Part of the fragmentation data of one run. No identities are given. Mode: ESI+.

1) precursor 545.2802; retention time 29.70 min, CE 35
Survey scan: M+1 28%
strong (>30%): 383.314
weak (<5%): 365.284 384.252 536.507

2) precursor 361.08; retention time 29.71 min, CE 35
strong (>30%): 342.786
medium (5-30%): 150.983 179.183 230.204 284.349 297.345 309.080 315.106 352.348
weak (<5%): 305.024

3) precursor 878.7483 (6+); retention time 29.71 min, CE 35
strong (>30%): 1905.589 1994.142
medium (5-30%): 836.862 845.712 952.309 986.401 1014.228 1059.043 1942.178 1990.818

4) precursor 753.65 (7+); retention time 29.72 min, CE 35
strong (>30%): 719.748 722.305 845.499 849.947 1881.253 1931.971 1988.848
medium (5-30%): 785.917 846.865 859.516

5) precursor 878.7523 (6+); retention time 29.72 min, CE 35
strong (>30%): 842.686 845.576 1058.885 1956.661
medium (5-30%): 1014.232 1919.685 1943.577 1977.265 1978.929 1985.985

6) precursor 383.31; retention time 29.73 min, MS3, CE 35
strong (>30%): 158.119 191.081 331.180 348.239 349.288 365.268
medium (5-30%): 159.057 173.060 303.171 366.167

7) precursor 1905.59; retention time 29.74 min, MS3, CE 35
strong (>30%): 1785.100 1794.281 1839.014 1878.548 1882.974 1888.883
medium (5-30%): 1775.846 1835.817 1880.918 1888.010

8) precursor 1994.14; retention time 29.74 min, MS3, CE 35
strong (>30%): 1923.230 1941.485 1947.499 1976.188
medium (5-30%): 1855.100 1871.808 1889.277 1933.188 1955.761 1988.565

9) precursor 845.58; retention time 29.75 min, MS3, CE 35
strong (>30%): 740.683 786.142 820.144 827.015 832.274
medium (5-30%): 626.187 802.661 826.024 829.215 834.763

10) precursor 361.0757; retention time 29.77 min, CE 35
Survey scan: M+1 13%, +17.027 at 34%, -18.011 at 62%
strong (>30%): 342.998
medium (5-30%): 150.930 315.197 339.010 351.076 351.808
weak (<5%): 230.068 279.971 293.170 300.245

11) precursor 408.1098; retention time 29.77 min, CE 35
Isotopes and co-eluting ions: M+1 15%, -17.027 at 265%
strong (>30%): 364.249
medium (5-30%): 160.014 322.237
weak (<5%): 287.065 390.325 391.453

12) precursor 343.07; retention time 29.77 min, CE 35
strong (>30%): 150.976 324.966
medium (5-30%): 297.075
weak (<5%): 147.169 171.156 226.247 246.130 331.714

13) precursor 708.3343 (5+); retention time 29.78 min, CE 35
strong (>30%): 693.688 786.511 827.245 846.610 1880.225 1934.558 1952.945 1975.182 1997.074
medium (5-30%): 841.683

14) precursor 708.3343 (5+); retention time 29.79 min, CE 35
strong (>30%): 1984.577 1997.352
medium (5-30%): 673.821 786.479 1944.460 1963.843 1970.085 1986.144 1991.168 1999.527

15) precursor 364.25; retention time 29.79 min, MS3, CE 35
strong (>30%): 160.041
weak (<5%): 305.175 328.061 346.395

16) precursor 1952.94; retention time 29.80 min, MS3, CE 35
strong (>30%): 1863.524 1884.019 1895.587 1899.734 1912.858 1923.125 1928.639 1936.912 1939.659 1945.729

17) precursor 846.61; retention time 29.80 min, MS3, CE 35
strong (>30%): 692.641 747.328 813.866 823.389
medium (5-30%): 732.935 735.794 776.415 794.760 808.594 828.000

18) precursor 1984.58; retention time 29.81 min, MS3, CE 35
strong (>30%): 1922.912 1941.756 1976.854 1982.785
medium (5-30%): 1867.484 1893.563 1930.525 1940.544 1975.260 1979.158

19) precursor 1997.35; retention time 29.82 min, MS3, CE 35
strong (>30%): 1856.268 1931.416 1939.354 1958.173 1973.752 1985.523
medium (5-30%): 1955.911 1959.828 1977.483 1981.935

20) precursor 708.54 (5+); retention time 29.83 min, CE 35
strong (>30%): 846.514 1967.979 1977.732 1981.393 1985.595 1993.624
medium (5-30%): 827.239 1891.064 1983.449 1998.838

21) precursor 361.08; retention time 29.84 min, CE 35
strong (>30%): 342.877
medium (5-30%): 150.998 295.329 297.925 315.083 329.913 337.777 343.761
weak (<5%): 185.991 259.071

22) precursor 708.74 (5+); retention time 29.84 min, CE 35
strong (>30%): 693.535 827.133 841.614 846.488
medium (5-30%): 731.459 786.548 821.563 1933.930 1935.598 1976.879

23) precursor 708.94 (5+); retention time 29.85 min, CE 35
strong (>30%): 846.607 1979.751 1983.971
medium (5-30%): 693.935 821.996 827.332 1857.165 1893.288 1907.688 1965.162

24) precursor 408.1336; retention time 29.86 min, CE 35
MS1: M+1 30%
strong (>30%): 364.237
medium (5-30%): 160.083 322.269 390.476

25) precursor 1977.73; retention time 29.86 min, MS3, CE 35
strong (>30%): 1943.802 1945.313 1948.985 1957.382 1974.365
medium (5-30%): 1894.807 1910.450 1931.533 1964.331 1968.469

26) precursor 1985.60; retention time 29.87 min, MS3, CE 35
strong (>30%): 1857.292 1931.306 1943.167 1944.133 1949.893 1958.202 1964.096
medium (5-30%): 1825.366 1930.492 1981.384

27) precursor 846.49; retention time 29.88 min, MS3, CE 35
strong (>30%): 735.066 747.352 814.183 816.774 834.528
medium (5-30%): 438.078 461.524 617.055 713.564 740.688

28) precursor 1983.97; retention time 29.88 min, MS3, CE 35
strong (>30%): 1879.396 1976.662
medium (5-30%): 1849.439 1921.493 1954.872 1966.841 1970.823 1972.166 1979.808
weak (<5%): 1958.166

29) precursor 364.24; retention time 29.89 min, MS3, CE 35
strong (>30%): 160.033
medium (5-30%): 346.064
weak (<5%): 132.017 322.248

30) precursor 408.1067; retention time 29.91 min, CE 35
strong (>30%): 364.211
medium (5-30%): 160.024 322.264 390.203
weak (<5%): 390.900

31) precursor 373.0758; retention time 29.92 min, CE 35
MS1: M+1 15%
strong (>30%): 180.932
medium (5-30%): 355.240 364.033
weak (<5%): 141.901 183.105 251.259 265.881 354.425 356.108 364.674

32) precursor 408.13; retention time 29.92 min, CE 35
strong (>30%): 364.248
medium (5-30%): 160.046 322.209

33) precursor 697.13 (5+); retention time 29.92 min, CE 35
strong (>30%): 1938.460 1989.755
medium (5-30%): 832.458 1807.514 1880.612 1916.142 1928.010 1966.850 1980.344 1981.077

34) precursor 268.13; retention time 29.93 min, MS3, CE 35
strong (>30%): 212.145
medium (5-30%): 252.092

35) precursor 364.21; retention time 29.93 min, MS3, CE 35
strong (>30%): 159.960
weak (<5%): 130.230 201.882 304.475 346.230

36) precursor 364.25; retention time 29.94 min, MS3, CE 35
strong (>30%): 160.012
medium (5-30%): 346.159
weak (<5%): 186.863

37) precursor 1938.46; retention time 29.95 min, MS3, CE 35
strong (>30%): 1894.927 1928.401
medium (5-30%): 1814.854 1821.052 1858.352 1868.702 1879.629 1906.281
weak (<5%): 1867.113 1918.082

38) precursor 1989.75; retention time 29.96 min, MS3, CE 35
strong (>30%): 1932.268 1965.781
medium (5-30%): 1852.973 1882.327 1908.201 1956.362 1958.901 1968.555 1973.264 1979.085

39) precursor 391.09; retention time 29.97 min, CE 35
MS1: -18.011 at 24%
strong (>30%): 149.035 181.034 278.944
medium (5-30%): 166.989 278.244 355.219 373.255 381.279 382.315
weak (<5%): 187.081

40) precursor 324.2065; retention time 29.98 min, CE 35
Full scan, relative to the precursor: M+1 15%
strong (>30%): 268.154
weak (<5%): 212.013

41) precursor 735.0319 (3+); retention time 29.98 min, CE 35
strong (>30%): 680.609 804.656 844.415 1958.362 1967.480
medium (5-30%): 596.453 671.674 845.353 1980.457 1984.411

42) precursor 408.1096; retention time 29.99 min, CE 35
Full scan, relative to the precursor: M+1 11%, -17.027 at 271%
strong (>30%): 364.215
medium (5-30%): 160.041 322.287 390.300 390.982
weak (<5%): 372.895 399.758

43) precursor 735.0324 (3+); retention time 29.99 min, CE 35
strong (>30%): 596.473 671.695 680.705 804.635 844.471 1992.818
medium (5-30%): 845.465 1044.797 1945.186 1949.576

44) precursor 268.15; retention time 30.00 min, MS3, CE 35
strong (>30%): 212.039
medium (5-30%): 252.191

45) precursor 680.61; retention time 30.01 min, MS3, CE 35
strong (>30%): 398.276 481.592 581.813 596.467 637.291 671.361 671.986
medium (5-30%): 614.323 632.003 636.663

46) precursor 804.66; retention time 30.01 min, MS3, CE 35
strong (>30%): 454.291 567.353 724.354 764.733 777.817
medium (5-30%): 614.217 708.240 765.786 782.971

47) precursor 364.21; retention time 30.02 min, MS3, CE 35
strong (>30%): 160.014 346.322
medium (5-30%): 183.977 191.646
weak (<5%): 226.230

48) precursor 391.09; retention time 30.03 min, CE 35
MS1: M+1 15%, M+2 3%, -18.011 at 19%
strong (>30%): 148.931 166.995 181.036 278.962 372.699
medium (5-30%): 198.142 381.394
weak (<5%): 199.013 309.782 326.057

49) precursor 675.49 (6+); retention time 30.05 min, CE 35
strong (>30%): 653.576 781.465 1905.189 1919.873 1925.188 1947.781 1968.490 1972.740 1991.707 1997.146

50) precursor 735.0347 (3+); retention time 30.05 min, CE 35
strong (>30%): 680.686 804.657 844.330 1920.032 1996.891
medium (5-30%): 671.714 1931.064 1939.545 1960.505 1983.069

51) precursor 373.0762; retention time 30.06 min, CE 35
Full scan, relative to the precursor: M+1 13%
strong (>30%): 180.958
medium (5-30%): 311.378 355.165 361.328
weak (<5%): 194.133 257.963 318.088 327.220 328.028 364.775

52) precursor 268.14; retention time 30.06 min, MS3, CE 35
strong (>30%): 212.049
medium (5-30%): 252.182

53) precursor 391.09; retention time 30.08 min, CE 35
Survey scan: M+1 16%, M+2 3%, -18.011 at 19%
strong (>30%): 148.949 166.916 181.050 279.053 372.989
medium (5-30%): 198.905 311.210 372.180 375.298
weak (<5%): 381.347

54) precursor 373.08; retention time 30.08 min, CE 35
strong (>30%): 181.100
medium (5-30%): 327.280 355.153
weak (<5%): 174.995 258.790 292.267 316.228 338.350 350.089 364.697

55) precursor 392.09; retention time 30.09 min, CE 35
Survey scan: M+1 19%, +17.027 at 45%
strong (>30%): 148.999 167.042 278.964
medium (5-30%): 150.132 181.007 182.072 279.960 373.751 374.831 386.139

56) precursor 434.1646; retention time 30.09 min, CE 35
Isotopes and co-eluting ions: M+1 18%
strong (>30%): 127.975
medium (5-30%): 272.113 311.692 344.904 368.889 393.051 398.010 416.022 417.273 426.451

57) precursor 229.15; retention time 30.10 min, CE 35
strong (>30%): 116.007
medium (5-30%): 86.035 210.960
weak (<5%): 146.903 183.170

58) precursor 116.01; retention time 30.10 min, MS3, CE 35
strong (>30%): 69.929

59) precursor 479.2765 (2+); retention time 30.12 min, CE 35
strong (>30%): 399.321 413.293 413.964 470.821 726.521
medium (5-30%): 363.946 471.426 611.506 727.575 825.690

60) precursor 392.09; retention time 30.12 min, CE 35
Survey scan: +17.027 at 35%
strong (>30%): 148.954 166.975 260.101 260.775 278.999
medium (5-30%): 150.031 279.997 316.026 374.078 383.344

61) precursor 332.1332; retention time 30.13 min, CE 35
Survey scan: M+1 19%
strong (>30%): 180.049 218.957 261.025 278.990 314.352
medium (5-30%): 169.853 215.041 243.067 313.358 323.662

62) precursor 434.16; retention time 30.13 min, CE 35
strong (>30%): 127.953
medium (5-30%): 305.254 344.396 355.188 374.115 386.925 390.262 400.988 415.199 416.435

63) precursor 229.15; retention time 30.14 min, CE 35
strong (>30%): 115.989
medium (5-30%): 85.913 183.101 211.037
weak (<5%): 146.810

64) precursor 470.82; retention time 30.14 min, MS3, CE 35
strong (>30%): 421.294 457.120 461.833
medium (5-30%): 349.753 354.628 356.948 413.412 414.244 418.826 448.401

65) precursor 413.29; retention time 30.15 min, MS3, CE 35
strong (>30%): 299.524 332.858 341.845 363.960 367.966 399.372
medium (5-30%): 118.059 182.999 213.211 356.731

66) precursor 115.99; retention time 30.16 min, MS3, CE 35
strong (>30%): 69.957

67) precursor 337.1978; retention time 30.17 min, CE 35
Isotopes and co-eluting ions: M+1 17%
strong (>30%): 252.140 278.157
medium (5-30%): 310.100 319.281
weak (<5%): 207.925 219.217 277.206 328.215 331.695

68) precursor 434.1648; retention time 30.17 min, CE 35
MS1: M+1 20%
strong (>30%): 128.038
medium (5-30%): 302.231 305.181 313.279 354.155 388.079 389.208 406.084 416.148 424.720

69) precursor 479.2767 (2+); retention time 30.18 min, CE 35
strong (>30%): 413.363 470.993 726.512
medium (5-30%): 340.893 356.686 399.322 470.263 611.532 727.614 825.568

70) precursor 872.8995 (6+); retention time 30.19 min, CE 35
strong (>30%): 771.964 830.240 837.339 845.208 848.076 858.632 861.562 1146.746 1967.047 1986.197

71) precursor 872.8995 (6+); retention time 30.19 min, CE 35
strong (>30%): 837.371 842.463 848.082 851.329 854.607 861.600 908.400 1008.539 1101.312 1906.180

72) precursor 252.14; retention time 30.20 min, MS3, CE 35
strong (>30%): 190.092 235.120
medium (5-30%): 101.012 206.992

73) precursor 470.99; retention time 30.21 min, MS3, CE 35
strong (>30%): 363.689 421.634 456.851 462.166
medium (5-30%): 306.722 390.814 398.275 403.618 413.896 448.828

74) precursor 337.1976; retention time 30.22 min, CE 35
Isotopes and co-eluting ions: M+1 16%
strong (>30%): 252.116 278.099
medium (5-30%): 292.201

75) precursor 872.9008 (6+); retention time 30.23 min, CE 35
strong (>30%): 815.182 821.041 837.327 1925.798 1954.525 1974.507
medium (5-30%): 860.495 945.612 1955.679 1984.571

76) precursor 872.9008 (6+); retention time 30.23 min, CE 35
strong (>30%): 837.306 1972.528 1982.053 1985.744 1989.600
medium (5-30%): 861.713 968.305 1952.692 1957.597 1963.348

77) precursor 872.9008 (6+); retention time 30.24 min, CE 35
strong (>30%): 1824.753 1898.684 1977.848 1988.067
medium (5-30%): 818.120 861.805 968.364 1955.265 1976.038 1980.059

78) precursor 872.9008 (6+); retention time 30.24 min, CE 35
strong (>30%): 1893.256 1924.169 1967.596 1983.139
medium (5-30%): 837.271 861.457 1009.097 1900.321 1993.501 1997.191

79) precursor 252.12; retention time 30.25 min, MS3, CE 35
strong (>30%): 207.028 235.137
medium (5-30%): 100.933 190.050

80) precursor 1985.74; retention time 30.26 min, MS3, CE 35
strong (>30%): 1929.056 1933.337 1968.149 1974.610 1981.451
medium (5-30%): 1941.821 1950.598 1952.796 1955.345 1963.998

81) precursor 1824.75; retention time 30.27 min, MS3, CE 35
strong (>30%): 781.638 1739.388 1777.728 1813.657
medium (5-30%): 572.113 589.958 1664.667 1686.525 1790.022 1804.610

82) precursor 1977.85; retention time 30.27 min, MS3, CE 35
strong (>30%): 1911.623 1970.120
medium (5-30%): 1882.778 1912.792 1922.206 1931.390 1932.678 1948.818 1964.627 1965.831

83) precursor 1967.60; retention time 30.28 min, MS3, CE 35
strong (>30%): 1950.941 1960.024 1961.045
medium (5-30%): 1830.747 1842.226 1844.006 1875.690 1882.626 1955.423 1958.068

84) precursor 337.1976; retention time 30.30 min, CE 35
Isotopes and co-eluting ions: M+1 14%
strong (>30%): 252.232 278.184
weak (<5%): 319.222 328.148

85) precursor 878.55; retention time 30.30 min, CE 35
strong (>30%): 795.161 833.890 836.626 849.520 850.500 854.358 857.259 859.848 866.142 867.406

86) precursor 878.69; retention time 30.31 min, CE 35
strong (>30%): 811.598 834.161 849.928 856.159 857.450 864.903 866.729 867.700
medium (5-30%): 779.374 860.116

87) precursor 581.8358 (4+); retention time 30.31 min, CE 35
strong (>30%): 709.034 709.674 721.802 1998.419
medium (5-30%): 563.606 642.390 683.916 712.819 1975.204 1978.569

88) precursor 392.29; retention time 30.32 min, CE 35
strong (>30%): 97.320 261.412 330.302

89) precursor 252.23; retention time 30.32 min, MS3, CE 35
strong (>30%): 100.894 190.062 235.151
medium (5-30%): 206.895
weak (<5%): 67.082

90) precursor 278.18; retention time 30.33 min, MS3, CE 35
strong (>30%): 127.090 233.097
medium (5-30%): 190.454

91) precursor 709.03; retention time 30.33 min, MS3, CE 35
strong (>30%): 642.295 655.076
medium (5-30%): 448.376 538.626 588.237 611.883 618.395 644.394 645.913 649.444

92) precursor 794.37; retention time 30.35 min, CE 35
strong (>30%): 745.775 753.452 757.093 769.266 771.176 776.758 782.216
medium (5-30%): 679.637 719.648 756.264

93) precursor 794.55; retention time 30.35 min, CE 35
strong (>30%): 699.736 745.637 757.053 764.686 769.539 771.524 776.741 777.594 782.565
medium (5-30%): 721.459

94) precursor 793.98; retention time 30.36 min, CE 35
strong (>30%): 679.826 721.411 745.676 752.856 756.901 771.363 772.266 776.858 782.567 783.570

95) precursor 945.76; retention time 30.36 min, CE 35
strong (>30%): 774.674 845.631 880.745 887.175 888.754 896.103 910.601 916.823 919.425
medium (5-30%): 893.778

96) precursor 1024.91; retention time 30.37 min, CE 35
strong (>30%): 814.400 923.139 933.876 939.019 958.008 962.569 972.702 983.433 999.843 1006.482

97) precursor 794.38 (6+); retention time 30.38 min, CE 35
strong (>30%): 745.831 757.047 776.713 874.371 930.860 931.637 935.219 935.973 1970.738 1992.303

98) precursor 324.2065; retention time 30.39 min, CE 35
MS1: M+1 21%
strong (>30%): 268.132
weak (<5%): 212.079

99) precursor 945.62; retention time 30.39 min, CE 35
strong (>30%): 845.538 864.308 869.387 918.016 919.234
medium (5-30%): 674.792 885.617 893.920 896.308 925.134

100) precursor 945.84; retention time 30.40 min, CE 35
strong (>30%): 919.150
medium (5-30%): 809.861 820.237 849.931 858.839 887.453 896.337 917.214 920.342 931.921

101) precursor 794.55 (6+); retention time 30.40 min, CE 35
strong (>30%): 1962.744
medium (5-30%): 935.564 963.178 1920.938 1929.112 1933.416 1937.866 1951.910 1956.708 1984.249

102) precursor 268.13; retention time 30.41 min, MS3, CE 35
strong (>30%): 212.118
medium (5-30%): 252.160

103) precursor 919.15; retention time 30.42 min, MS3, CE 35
strong (>30%): 494.670 597.783 890.342

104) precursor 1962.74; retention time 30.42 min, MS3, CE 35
strong (>30%): 1946.903 1947.937 1960.227
medium (5-30%): 1820.814 1895.367 1899.333 1904.067 1913.983 1932.354 1940.099

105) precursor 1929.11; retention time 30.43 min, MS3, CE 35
strong (>30%): 1919.306
medium (5-30%): 1894.398
weak (<5%): 1875.637 1904.083 1927.463

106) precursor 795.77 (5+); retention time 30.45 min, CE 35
strong (>30%): 765.598 920.497 955.296 961.258 1963.046 1969.909 1994.611
medium (5-30%): 731.377 772.230 1979.070

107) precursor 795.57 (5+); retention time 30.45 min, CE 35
strong (>30%): 765.544 961.188 1949.118 1959.451 1960.461
medium (5-30%): 827.087 955.232 956.673 1963.754 1979.941

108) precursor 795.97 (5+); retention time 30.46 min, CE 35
strong (>30%): 765.690 772.148 827.265 920.622 955.278 956.797 961.342
medium (5-30%): 867.093 916.175 1979.133

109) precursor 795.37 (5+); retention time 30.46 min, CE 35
strong (>30%): 827.106 961.166 1843.819 1895.071 1914.204 1961.264 1974.638 1975.649 1988.260 1993.112

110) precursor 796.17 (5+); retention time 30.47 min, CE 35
strong (>30%): 765.838 827.324 920.589 961.381 1999.523
medium (5-30%): 772.109 866.888 916.161 955.289 957.011

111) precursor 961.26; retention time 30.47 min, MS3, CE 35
strong (>30%): 915.961
medium (5-30%): 823.147 904.894 911.620 920.485 941.288 945.897 949.739 950.650
weak (<5%): 827.209

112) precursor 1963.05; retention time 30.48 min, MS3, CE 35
strong (>30%): 1921.804 1953.063 1957.009
medium (5-30%): 1649.678 1857.177 1895.527 1904.660 1927.702 1942.648 1960.733

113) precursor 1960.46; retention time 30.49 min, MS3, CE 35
strong (>30%): 1902.448 1916.829
medium (5-30%): 1865.690 1890.404 1927.385 1942.635 1952.760
weak (<5%): 1874.579 1897.037 1913.587

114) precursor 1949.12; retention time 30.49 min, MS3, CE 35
strong (>30%): 1841.946 1879.950
medium (5-30%): 1813.532 1852.390 1864.920 1885.444 1897.919 1925.129 1929.113 1940.409

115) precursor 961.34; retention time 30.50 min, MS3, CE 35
strong (>30%): 916.036
medium (5-30%): 866.051 881.014 895.221 911.741 920.499 945.585 946.186 949.728 950.498

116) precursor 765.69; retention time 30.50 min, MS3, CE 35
strong (>30%): 690.113 712.513 726.333 729.623 731.709 733.089
medium (5-30%): 428.627 474.454 752.980 757.459

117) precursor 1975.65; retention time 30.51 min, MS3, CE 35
strong (>30%): 1935.988 1942.757 1954.773
medium (5-30%): 1932.701 1940.217 1958.736 1963.531 1966.945 1968.051 1970.421

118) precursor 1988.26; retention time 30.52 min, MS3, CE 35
strong (>30%): 1799.133 1931.066 1981.198
medium (5-30%): 1818.015 1924.215 1957.767 1962.517 1969.762 1974.544 1983.047

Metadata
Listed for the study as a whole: food metagenome, blank sample
Mass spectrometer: LTQ-FT (Thermo Fisher Scientific)
This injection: organism: food metagenome; food: Tofu
Title: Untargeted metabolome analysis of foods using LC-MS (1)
